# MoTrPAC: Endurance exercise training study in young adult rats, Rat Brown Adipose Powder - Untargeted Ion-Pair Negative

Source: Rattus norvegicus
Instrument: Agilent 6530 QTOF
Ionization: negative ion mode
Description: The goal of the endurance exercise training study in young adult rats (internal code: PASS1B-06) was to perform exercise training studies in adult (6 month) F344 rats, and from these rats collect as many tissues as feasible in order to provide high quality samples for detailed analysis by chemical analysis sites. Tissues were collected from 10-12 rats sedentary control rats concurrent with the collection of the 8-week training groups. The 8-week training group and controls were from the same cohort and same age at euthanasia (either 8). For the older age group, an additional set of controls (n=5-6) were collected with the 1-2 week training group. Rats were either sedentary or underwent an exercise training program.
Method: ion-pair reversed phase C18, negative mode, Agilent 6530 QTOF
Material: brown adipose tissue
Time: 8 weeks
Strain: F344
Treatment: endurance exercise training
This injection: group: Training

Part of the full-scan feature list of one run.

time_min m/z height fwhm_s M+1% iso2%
0.30 310.204 1.5e4 7 23 -
0.88 980.016 2.9e5 3 23 5
0.88 1037.930 4.1e4 3 35 11
0.88 955.971 1.7e4 3 23 31
0.90 982.991 6.2e4 3 21 5
0.96 116.929 1.2e4 29 - -
1.00 143.990 1.5e4 3 - -
1.01 447.027 7.7e4 5 28 19
1.01 627.003 4.3e4 4 31 -
1.01 283.024 3.9e4 4 - -
1.01 611.028 3.0e4 4 31 -
1.01 693.028 2.4e4 4 - -
1.03 895.002 7.0e4 4 - -
1.03 715.025 6.8e4 4 - -
1.03 463.002 5.9e4 4 27 20
1.03 545.002 3.4e4 4 - -
1.03 724.978 3.1e4 3 31 -
1.03 642.979 2.9e4 4 25 29
1.03 806.981 2.8e4 4 32 -
1.03 888.982 2.5e4 4 - -
1.03 970.983 2.0e4 4 - -
1.04 469.022 1.5e5 4 - -
1.04 551.023 1.3e5 4 - -
1.04 1074.980 4.3e4 4 - -
1.04 478.976 2.2e4 4 - -
1.04 658.954 1.5e4 4 - -
1.09 59.015 6.3e4 11 4 -
1.11 1042.948 3.0e4 5 - -
1.11 1123.957 2.1e4 7 - -
1.11 1041.952 2.1e4 5 - -
1.11 1140.929 1.8e4 6 - -
1.11 1139.932 1.3e4 5 - -
1.16 1034.985 1.6e4 4 - -
1.19 217.003 1.6e4 5 - -
1.21 179.056 7.8e4 5 7 -
1.21 220.119 4.6e4 4 - -
1.21 239.077 3.1e4 4 - -
1.21 359.120 1.5e4 3 - -
1.23 145.062 1.1e5 5 6 -
1.23 316.117 8.8e4 5 11 -
